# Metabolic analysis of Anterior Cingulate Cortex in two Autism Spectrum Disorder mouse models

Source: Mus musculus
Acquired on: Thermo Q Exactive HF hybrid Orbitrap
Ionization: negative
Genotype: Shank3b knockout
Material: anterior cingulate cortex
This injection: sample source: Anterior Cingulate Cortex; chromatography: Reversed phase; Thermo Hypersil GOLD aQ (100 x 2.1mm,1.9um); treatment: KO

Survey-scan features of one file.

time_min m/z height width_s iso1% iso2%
14.11 322.2763 1.4e5 9 - -
14.13 541.1792 6.2e5 4 33 -
14.13 916.9758 5.1e5 25 - -
14.13 430.3551 4.5e5 6 - -
14.13 384.3127 4.5e5 9 - -
14.14 115.9440 2.9e5 22 - -
14.14 381.0889 2.2e5 8 - -
14.14 419.1228 2.2e5 8 - -
14.14 381.1774 2.0e5 8 - -
14.14 367.2862 1.9e5 4 - -
14.14 324.2918 1.3e5 7 - -
14.16 585.2054 3.0e5 4 - -
14.16 443.0665 2.4e5 54 36 -
14.17 790.5633 7.2e5 50 47 -
14.17 319.2288 6.2e5 5 - -
14.17 381.3474 5.0e5 8 - -
14.17 916.4746 5.0e5 27 - -
14.17 331.2501 3.8e5 5 - -
14.17 149.0246 3.4e5 130 - -
14.17 629.2321 2.2e5 4 - -
14.17 567.2269 1.1e5 23 - -
14.17 918.9855 1.0e5 12 - -
14.19 283.2285 8.3e5 7 17 -
14.19 481.2585 7.8e5 5 29 -
14.19 522.2634 1.8e5 4 - -
14.19 1063.0298 1.5e5 29 129 -
14.19 321.0928 1.4e5 8 - -
14.19 115.9165 1.3e5 12 - -
14.19 1092.4911 1.2e5 18 - -
14.21 299.2601 5.6e5 5 - -
14.21 375.2757 2.1e5 4 - -
14.21 381.2516 2.0e5 29 - -
14.21 498.2638 1.4e5 4 - -
14.22 381.0730 4.0e5 11 - -
14.22 224.0280 2.1e5 4 - -
14.22 653.3030 2.0e5 4 - -
14.22 149.0099 1.9e5 4 - -
14.22 165.0414 1.8e5 4 - -
14.22 225.0258 1.7e5 4 - -
14.22 1090.9882 1.3e5 14 116 -
